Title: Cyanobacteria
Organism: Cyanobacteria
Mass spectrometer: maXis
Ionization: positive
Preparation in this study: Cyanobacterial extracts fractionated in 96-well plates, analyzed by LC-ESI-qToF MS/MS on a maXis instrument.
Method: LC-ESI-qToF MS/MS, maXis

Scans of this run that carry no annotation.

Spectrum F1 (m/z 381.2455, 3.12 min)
++++, 60-100% at m/z 381.240.
++, 5-25% at m/z 134.105, 135.084, 145.101, 147.081, 151.076, 163.080, 167.114, 171.116, 173.093, 183.119, 186.136, 199.110, 203.145, 207.134, 211.151, 254.166, 261.146, 267.137, 299.153, 301.115, 301.145, 302.147, 303.156, 343.125, 363.183, 379.130, 379.212.

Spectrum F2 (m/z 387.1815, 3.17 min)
++++, 60-100% at m/z 387.177.
++, 5-25% at m/z 119.084, 139.077, 149.092, 155.081, 159.081, 168.088, 171.089, 172.061, 175.073, 197.122, 222.112, 229.120, 234.135, 265.074, 268.139, 268.184, 271.096, 294.852, 304.118, 327.157, 327.196, 329.172, 343.145, 350.662, 369.200, 385.163, 385.195.

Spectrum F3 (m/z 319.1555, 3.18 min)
++++, 60-100% at m/z 317.135, 319.153.
++, 5-25% at m/z 91.056, 109.103, 121.107, 125.098, 145.063, 149.094, 153.068, 161.090, 165.058, 172.116, 175.080, 179.111, 183.069, 189.127, 201.127, 212.158, 221.142, 235.131, 240.988, 241.102, 242.111, 245.130, 257.114, 261.115, 283.139, 317.170.

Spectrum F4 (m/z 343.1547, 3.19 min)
++++, 60-100% at m/z 265.104, 341.156, 343.155.
+++, 25-60% at m/z 341.212.
++, 5-25% at m/z 121.103, 137.093, 139.042, 145.101, 147.040, 147.117, 151.076, 157.103, 169.098, 173.140, 187.104, 189.128, 201.123, 211.116, 231.133, 263.127, 266.108, 271.134, 281.063, 281.118, 283.110, 285.184, 326.117, 328.158.

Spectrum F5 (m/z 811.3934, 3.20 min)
++++, 60-100% at m/z 811.382.
+++, 25-60% at m/z 809.370.
++, 5-25% at m/z 109.099, 124.996, 137.098, 179.103, 189.091, 249.102, 289.141, 295.163, 299.127, 307.184, 316.092, 327.154, 345.170, 355.149, 370.170, 373.163, 389.188, 399.168, 401.172, 405.214, 415.175, 676.211, 739.330, 751.370, 808.346, 809.452.

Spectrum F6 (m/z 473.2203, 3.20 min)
++++, 60-100% at m/z 317.130, 455.208, 471.226.
+++, 25-60% at m/z 141.072, 147.116, 165.050, 179.104, 187.071, 215.143, 217.083, 217.130, 230.129, 235.074, 235.131, 238.114, 253.160, 265.103, 271.078, 285.143, 289.146, 359.158, 377.205, 397.198, 410.199, 437.200, 445.691, 459.215, 471.142.

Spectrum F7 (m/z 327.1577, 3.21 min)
++++, 60-100% at m/z 327.154.
++, 5-25% at m/z 223.093, 269.113, 271.129.
+, 0-5% at m/z 122.034, 137.040, 143.083, 159.127, 160.089, 166.078, 176.076, 190.136, 200.079, 213.074, 219.138, 220.105, 222.070, 228.078, 231.066, 233.146, 247.139, 249.078, 253.100, 270.117, 283.174, 289.182, 325.111, 325.151.

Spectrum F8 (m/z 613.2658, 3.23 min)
++++, 60-100% at m/z 613.260.
+++, 25-60% at m/z 327.155, 329.170.
++, 5-25% at m/z 58.946, 109.106, 155.108, 179.105, 221.057, 231.136, 241.096, 245.116, 247.066, 273.080, 290.143, 304.165, 315.127, 320.146, 328.158, 333.171, 343.157, 345.128, 355.190, 366.166, 421.238, 553.243, 578.239, 611.248, 611.315.

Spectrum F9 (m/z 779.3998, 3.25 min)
++++, 60-100% at m/z 779.393.
+++, 25-60% at m/z 777.380.
++, 5-25% at m/z 149.090, 160.053, 211.107, 249.069, 262.160, 265.138, 277.135, 297.168, 305.131, 322.136, 327.155, 357.178, 365.157, 387.181, 405.150, 407.149, 415.170, 421.160, 429.172, 437.182, 445.176, 455.214, 499.233, 539.253, 564.282, 567.307.

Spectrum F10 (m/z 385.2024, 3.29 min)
++++, 60-100% at m/z 305.135.
+++, 25-60% at m/z 385.198.
++, 5-25% at m/z 139.075, 161.063, 171.118, 245.115, 245.152, 306.139, 307.141, 323.151, 325.184, 327.151, 333.123, 344.162, 383.194.
+, 0-5% at m/z 101.006, 159.115, 167.044, 203.109, 206.077, 207.111, 248.975, 313.127, 345.166, 367.218, 369.171, 376.139, 383.137.

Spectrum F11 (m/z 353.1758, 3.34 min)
++++, 60-100% at m/z 353.172.
++, 5-25% at m/z 93.069, 113.027, 131.050, 135.115, 139.076, 153.085, 158.999, 159.076, 165.048, 175.106, 180.111, 193.088, 221.080, 224.073, 273.155, 275.124, 276.132, 277.131, 285.071, 293.120, 295.129, 319.135, 333.067, 335.124, 345.160, 351.176, 351.217.

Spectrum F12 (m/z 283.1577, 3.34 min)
++++, 60-100% at m/z 223.132.
+++, 25-60% at m/z 125.096, 203.103, 205.123.
++, 5-25% at m/z 107.088, 126.101, 135.062, 135.116, 137.100, 139.076, 139.113, 141.056, 149.059, 150.071, 153.092, 165.089, 177.126, 181.122, 187.115, 188.967, 204.107, 206.129, 224.137, 247.168, 256.215, 265.012, 265.138.
+, 0-5% at m/z 150.090.

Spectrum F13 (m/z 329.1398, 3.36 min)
++++, 60-100% at m/z 329.136.
++, 5-25% at m/z 229.118, 247.130, 269.117, 327.156.
+, 0-5% at m/z 109.103, 127.078, 145.098, 147.121, 151.080, 155.111, 161.093, 167.078, 179.081, 179.129, 187.113, 193.019, 197.136, 201.087, 213.056, 218.099, 230.108, 270.115, 271.169, 279.057, 285.188, 287.124, 327.048.

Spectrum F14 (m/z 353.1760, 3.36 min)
++++, 60-100% at m/z 353.171.
++, 5-25% at m/z 124.974, 125.097, 141.020, 150.144, 179.145, 183.123, 201.130, 208.079, 225.129, 232.071, 249.153, 269.153, 272.050, 273.145, 275.135, 285.071, 292.124, 293.132, 295.127, 296.097, 301.101, 311.133, 311.166, 315.194, 334.192, 350.278, 351.135.

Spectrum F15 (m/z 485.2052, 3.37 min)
++++, 60-100% at m/z 305.137.
+++, 25-60% at m/z 159.083, 159.115, 171.111, 183.118, 197.136, 209.075, 241.090, 247.132, 249.154, 287.110, 306.134, 483.193.
++, 5-25% at m/z 131.085, 143.081, 144.090, 151.045, 171.076, 189.052, 197.047, 233.128, 237.092, 239.100, 281.099, 299.204, 312.201, 357.131, 403.236.

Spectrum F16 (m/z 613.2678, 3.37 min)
++++, 60-100% at m/z 329.135.
+++, 25-60% at m/z 329.166, 613.259.
++, 5-25% at m/z 49.032, 109.106, 111.047, 123.083, 135.086, 149.099, 152.077, 160.040, 179.108, 240.108, 271.128, 289.182, 297.053, 305.136, 305.173, 311.160, 330.141, 331.141, 335.186, 387.181, 460.173, 464.667, 593.287, 611.175, 611.245.

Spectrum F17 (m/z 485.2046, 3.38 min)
++++, 60-100% at m/z 485.200.
++, 5-25% at m/z 109.099, 131.085, 149.096, 161.097, 195.063, 295.117, 299.111, 305.140, 329.176, 381.146, 483.156, 483.220.
+, 0-5% at m/z 137.105, 153.127, 196.064, 235.065, 249.122, 251.086, 282.168, 302.065, 328.072, 331.153, 345.182, 362.212, 409.237, 414.189, 443.702.

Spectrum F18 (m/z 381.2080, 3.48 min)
++++, 60-100% at m/z 381.203.
++, 5-25% at m/z 305.137.
+, 0-5% at m/z 149.097, 161.092, 165.110, 179.095, 185.100, 197.147, 207.141, 215.111, 217.165, 227.104, 237.107, 243.143, 250.028, 259.113, 277.136, 278.145, 283.169, 287.253, 291.196, 301.140, 306.140, 315.703, 319.148, 331.658, 379.183, 379.213.

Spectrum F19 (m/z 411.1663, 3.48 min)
++++, 60-100% at m/z 140.083, 141.022, 145.066, 187.111, 203.037, 207.144, 299.112, 354.200, 369.061, 371.052, 391.145, 408.239, 409.257.
+++, 25-60% at m/z 98.976, 147.123, 149.135, 151.077, 162.101, 167.085, 179.108, 220.146, 244.146, 258.105, 321.101, 331.118, 331.226, 353.174, 367.170.

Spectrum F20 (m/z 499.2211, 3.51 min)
++++, 60-100% at m/z 499.216.
++, 5-25% at m/z 95.046, 124.156, 135.085, 144.085, 158.107, 161.127, 162.096, 168.103, 173.095, 180.111, 181.097, 203.144, 239.177, 247.149, 249.019, 253.071, 262.965, 287.165, 326.056, 366.135, 367.183, 371.114, 419.165, 425.234, 435.706, 481.220, 497.224.

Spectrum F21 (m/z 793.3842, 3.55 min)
++++, 60-100% at m/z 353.172, 791.364.
+++, 25-60% at m/z 261.149, 381.232, 387.185, 435.213, 790.339, 790.418.
++, 5-25% at m/z 119.086, 151.076, 179.104, 199.125, 237.141, 363.183, 381.200, 391.143, 423.188, 433.532, 439.181, 440.228, 469.188, 531.282, 605.258, 675.330, 686.794, 736.407, 749.389, 774.362.

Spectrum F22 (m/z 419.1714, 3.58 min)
++++, 60-100% at m/z 419.169.
+++, 25-60% at m/z 417.225.
++, 5-25% at m/z 109.020, 137.065, 187.142, 201.132, 205.081, 215.101, 219.101, 223.091, 238.080, 245.081, 247.093, 256.139, 279.121, 305.159, 307.189, 343.185, 357.170, 359.144, 364.123, 367.153, 372.185, 378.185, 380.195, 416.179, 417.156, 417.182.

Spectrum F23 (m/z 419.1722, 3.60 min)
++++, 60-100% at m/z 419.167.
++, 5-25% at m/z 97.031, 109.101, 133.105, 135.081, 159.077, 164.114, 169.104, 181.124, 207.068, 207.140, 237.152, 256.180, 262.159, 263.052, 286.070, 337.146, 345.126, 356.176, 359.153, 375.198, 381.205, 405.222, 416.212, 417.191, 417.201, 417.230, 417.252.

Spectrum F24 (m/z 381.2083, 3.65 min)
++++, 60-100% at m/z 379.188, 381.203.
++, 5-25% at m/z 238.120, 279.117, 305.136, 306.137, 323.198.
+, 0-5% at m/z 97.066, 129.065, 173.133, 178.070, 205.067, 215.143, 225.165, 230.180, 245.157, 252.131, 270.109, 278.147, 301.134, 302.103, 319.149, 323.241, 324.663, 326.185, 339.133, 361.195, 371.152.

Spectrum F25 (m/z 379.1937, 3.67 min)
++++, 60-100% at m/z 379.189.
++, 5-25% at m/z 238.118, 239.086, 279.121, 319.155.
+, 0-5% at m/z 109.105, 138.107, 169.043, 173.137, 233.156, 234.162, 243.106, 253.156, 267.119, 280.160, 281.087, 285.125, 297.118, 301.141, 305.135, 315.182, 321.150, 335.678, 346.144, 361.201, 362.208, 377.168, 377.233.

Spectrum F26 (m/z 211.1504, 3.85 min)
++++, 60-100% at m/z 211.147.
+++, 25-60% at m/z 181.102.
++, 5-25% at m/z 105.068, 109.072, 119.085, 121.100, 129.020, 135.069, 141.070, 143.086, 147.118, 157.098, 165.071, 168.922, 169.101, 171.112, 173.086, 178.060, 178.079, 179.088, 183.118, 185.051, 185.927, 196.125, 198.068, 200.079, 207.055, 209.114.

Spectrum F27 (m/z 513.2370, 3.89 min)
++++, 60-100% at m/z 513.229.
++, 5-25% at m/z 109.106, 149.095, 155.105, 156.094, 166.076, 175.079, 177.089, 243.126, 268.174, 295.166, 299.012, 311.156, 314.184, 315.183, 325.086, 346.185, 390.698, 395.178, 409.195, 411.677, 443.665, 472.193, 493.247, 493.755, 505.683, 511.269, 511.316.

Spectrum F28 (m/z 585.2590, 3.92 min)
++++, 60-100% at m/z 585.252.
++, 5-25% at m/z 91.051, 198.082, 213.128, 222.767, 224.100, 225.070, 242.117, 244.118, 247.063, 253.093, 284.090, 285.155, 299.105, 301.118, 303.154, 305.139, 309.134, 335.156, 384.167, 395.173, 398.139, 479.186, 481.199, 489.250, 582.279, 583.202, 583.262.

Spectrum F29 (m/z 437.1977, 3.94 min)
++++, 60-100% at m/z 437.193.
+++, 25-60% at m/z 355.185, 435.268.
++, 5-25% at m/z 109.104, 133.098, 135.062, 166.091, 196.056, 201.090, 227.068, 232.138, 241.115, 249.038, 257.098, 324.652, 330.191, 356.188, 358.207, 360.672, 369.169, 371.199, 383.010, 397.091, 405.161, 411.108, 417.163, 435.205, 435.321.

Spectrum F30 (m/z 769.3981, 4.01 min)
++++, 60-100% at m/z 437.191.
+++, 25-60% at m/z 438.197.
++, 5-25% at m/z 164.048, 199.117, 223.131, 291.174, 312.166, 355.189, 379.182, 435.207, 439.199, 577.076, 663.261, 767.369, 769.394.
+, 0-5% at m/z 131.085, 135.088, 149.048, 173.102, 177.092, 197.119, 234.132, 265.019, 398.248, 399.134, 419.039, 450.262, 552.688.

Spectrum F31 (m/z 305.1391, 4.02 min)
++++, 60-100% at m/z 204.112, 305.135.
+++, 25-60% at m/z 303.155.
++, 5-25% at m/z 119.085, 120.087, 129.063, 131.087, 153.043, 159.100, 163.070, 163.139, 171.120, 185.035, 205.117, 221.119, 229.046, 230.264, 233.103, 240.049, 245.114, 258.095, 259.131, 264.107, 268.099, 283.158, 284.057, 286.150, 303.210.

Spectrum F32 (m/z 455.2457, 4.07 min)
++++, 60-100% at m/z 455.241.
++, 5-25% at m/z 125.058, 147.087, 149.095, 175.027, 355.186, 356.187, 453.176, 453.232.
+, 0-5% at m/z 104.071, 140.048, 148.086, 159.078, 188.082, 219.129, 238.108, 252.094, 283.155, 291.161, 299.122, 301.134, 314.092, 325.173, 345.167, 367.143, 371.155, 426.701, 452.169.

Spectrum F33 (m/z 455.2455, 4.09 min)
++++, 60-100% at m/z 109.101, 211.116, 356.193, 453.177, 453.221.
+++, 25-60% at m/z 133.000, 146.116, 153.085, 163.106, 173.097, 177.092, 254.098, 261.150, 282.111, 301.101, 319.118, 339.101, 355.189, 361.111, 372.147, 373.169, 383.146, 388.910, 405.163, 407.271, 414.177, 435.193, 453.302.

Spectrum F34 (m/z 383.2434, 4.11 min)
++++, 60-100% at m/z 383.240.
+++, 25-60% at m/z 240.128, 305.136, 381.204.
++, 5-25% at m/z 107.009, 133.064, 143.086, 156.038, 161.094, 169.049, 179.111, 189.129, 195.110, 209.157, 244.090, 267.141, 279.117, 281.134, 282.128, 287.175, 303.152, 305.173, 307.147, 309.168, 323.169, 365.224, 366.238, 367.164.

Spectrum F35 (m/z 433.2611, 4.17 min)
++++, 60-100% at m/z 237.147.
+++, 25-60% at m/z 135.080, 355.187.
++, 5-25% at m/z 107.049, 136.086, 145.104, 170.119, 214.137, 216.222, 229.064, 233.076, 238.152, 269.120, 319.203, 338.668, 356.190, 372.235, 375.128, 395.089, 431.238, 431.311.
+, 0-5% at m/z 123.080, 125.063, 128.061, 209.151, 224.121, 239.159, 295.166.

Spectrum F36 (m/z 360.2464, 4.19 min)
++++, 60-100% at m/z 360.242.
++, 5-25% at m/z 91.053, 105.069, 115.051, 123.088, 125.058, 137.062, 143.079, 149.094, 151.074, 155.078, 162.012, 211.153, 216.058, 219.093, 241.158, 250.103, 253.153, 259.103, 279.157, 283.209, 284.181, 299.094, 301.181, 321.137, 330.908, 336.164, 357.198.

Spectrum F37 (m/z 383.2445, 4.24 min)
++++, 60-100% at m/z 383.240.
+++, 25-60% at m/z 281.135.
++, 5-25% at m/z 156.038, 169.047, 240.133, 269.135, 365.227, 381.201.
+, 0-5% at m/z 113.021, 153.053, 183.060, 184.074, 188.027, 197.077, 205.086, 241.136, 255.120, 257.139, 282.137, 295.146, 297.174, 305.138, 305.179, 309.166, 323.137, 323.197, 366.231, 381.226.

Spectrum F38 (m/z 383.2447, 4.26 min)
++++, 60-100% at m/z 383.241.
+++, 25-60% at m/z 281.136.
++, 5-25% at m/z 156.039, 240.134, 255.120, 269.136, 282.140, 365.230.
+, 0-5% at m/z 96.018, 113.021, 169.048, 183.066, 188.030, 197.079, 211.092, 239.086, 239.125, 241.139, 257.133, 267.142, 270.138, 272.118, 295.150, 296.154, 305.135, 323.130, 323.204, 381.207.

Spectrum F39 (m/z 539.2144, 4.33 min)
++++, 60-100% at m/z 539.213.
++, 5-25% at m/z 109.103, 149.094, 162.139, 167.111, 174.106, 178.844, 195.065, 199.066, 210.016, 219.138, 221.163, 223.130, 267.109, 324.172, 367.135, 385.182, 389.935, 411.128, 421.679, 480.477, 489.497, 498.489, 498.994, 521.488, 528.483, 537.278, 537.470.

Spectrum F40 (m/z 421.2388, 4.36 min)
++++, 60-100% at m/z 421.235.
++, 5-25% at m/z 48.901, 135.120, 161.092, 162.035, 189.132, 202.125, 227.085, 229.143, 249.110, 252.065, 284.806, 331.321, 332.659, 333.909, 354.147, 355.186, 355.224, 359.178, 365.105, 377.178, 378.908, 379.892, 393.690, 407.224, 411.177, 419.178, 419.236.

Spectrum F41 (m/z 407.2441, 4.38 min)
++++, 60-100% at m/z 407.239.
+++, 25-60% at m/z 281.137.
++, 5-25% at m/z 143.088, 145.103, 151.023, 202.065, 224.073, 241.142, 255.126, 266.128, 269.136, 270.140, 274.099, 278.147, 280.165, 282.135, 293.166, 308.201, 319.151, 321.173, 323.196, 329.186, 340.124, 347.230, 361.199, 389.231, 390.228, 405.223.

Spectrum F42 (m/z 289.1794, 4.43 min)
++++, 60-100% at m/z 287.162, 289.176.
++, 5-25% at m/z 99.043, 105.069, 109.097, 137.063, 137.084, 141.075, 142.073, 159.107, 161.023, 191.031, 199.966, 203.150, 207.035, 209.094, 215.099, 222.100, 227.069, 237.187, 243.985, 246.108, 249.946, 257.130, 268.066, 269.102, 273.210, 287.116.

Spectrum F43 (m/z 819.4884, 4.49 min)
++++, 60-100% at m/z 421.233.
++, 5-25% at m/z 149.095, 163.114, 219.011, 224.983, 254.177, 267.132, 290.134, 297.146, 327.193, 339.232, 351.191, 355.193, 357.094, 361.148, 379.186, 396.982, 401.240, 422.234, 423.244, 484.065, 487.262, 536.142, 568.227, 584.771, 598.339, 780.850, 817.402.

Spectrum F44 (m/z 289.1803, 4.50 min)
++++, 60-100% at m/z 289.177.
++, 5-25% at m/z 231.138, 287.160.
+, 0-5% at m/z 105.069, 113.061, 129.025, 143.110, 145.105, 151.076, 169.114, 173.129, 197.779, 199.148, 210.099, 211.119, 213.093, 229.121, 241.925, 247.110, 248.125, 255.175, 257.268, 269.313, 270.909, 273.183, 277.766, 287.107, 287.192.

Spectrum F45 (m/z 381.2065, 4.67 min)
++++, 60-100% at m/z 381.202.
++, 5-25% at m/z 105.073, 119.086, 148.993, 171.123, 179.103, 219.114, 239.085, 254.879, 264.051, 269.139, 281.134, 281.183, 303.139, 305.135, 312.180, 313.327, 321.175, 321.861, 335.254, 339.225, 342.184, 347.152, 351.187, 359.161, 361.185, 372.143, 379.245.

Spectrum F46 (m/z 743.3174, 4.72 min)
++++, 60-100% at m/z 382.206, 743.308.
+++, 25-60% at m/z 381.202, 385.202.
++, 5-25% at m/z 242.932, 281.100, 295.113, 299.109, 324.132, 347.111, 381.146, 381.321, 385.146, 386.197, 387.208, 389.213, 390.269, 407.207, 411.217, 474.223, 552.155, 553.231, 557.147, 627.133, 657.650, 687.401, 729.323, 741.388.

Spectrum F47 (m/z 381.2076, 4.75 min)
++++, 60-100% at m/z 381.204.
++, 5-25% at m/z 253.100, 315.184, 321.186.
+, 0-5% at m/z 95.048, 119.091, 161.099, 173.136, 225.088, 254.120, 261.167, 278.142, 281.135, 281.187, 286.127, 302.100, 303.181, 305.137, 311.126, 318.052, 320.317, 321.947, 335.379, 344.107, 345.193, 346.155, 369.188, 379.240.

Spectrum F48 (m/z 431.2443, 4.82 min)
++++, 60-100% at m/z 305.136.
+++, 25-60% at m/z 306.136, 431.240.
++, 5-25% at m/z 128.115, 169.043, 188.033, 198.087, 203.108, 207.141, 224.103, 228.956, 232.132, 236.167, 237.107, 242.110, 253.101, 264.131, 265.103, 296.110, 307.139, 318.130, 327.311, 345.169, 376.108, 382.262, 414.224, 420.156, 429.298.

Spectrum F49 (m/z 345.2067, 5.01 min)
++++, 60-100% at m/z 345.205.
++, 5-25% at m/z 133.064, 135.043, 148.090, 149.058, 156.102, 161.061, 187.027, 201.121, 205.044, 213.123, 217.065, 232.126, 246.113, 250.053, 257.983, 269.156, 305.129, 312.148, 313.874, 319.025, 327.214, 327.254, 330.141, 336.054, 343.125, 343.183, 343.223.

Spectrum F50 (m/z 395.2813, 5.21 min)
++++, 60-100% at m/z 281.135, 285.145, 298.014, 329.183, 357.150.
+++, 25-60% at m/z 66.899, 121.030, 135.115, 163.127, 183.064, 185.141, 203.142, 204.099, 217.077, 231.090, 234.120, 256.142, 280.139, 289.192, 314.184, 321.199, 331.151, 349.362, 363.118, 366.219, 377.127, 383.688, 387.189.

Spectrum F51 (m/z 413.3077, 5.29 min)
++++, 60-100% at m/z 229.072, 247.084, 325.176, 336.100, 410.270, 411.215, 411.270.
+++, 25-60% at m/z 92.052, 115.074, 154.084, 154.987, 165.062, 171.112, 193.033, 195.073, 211.070, 242.922, 250.128, 257.082, 267.005, 299.094, 333.204, 334.163, 335.164, 335.992, 343.194, 354.244, 377.131.
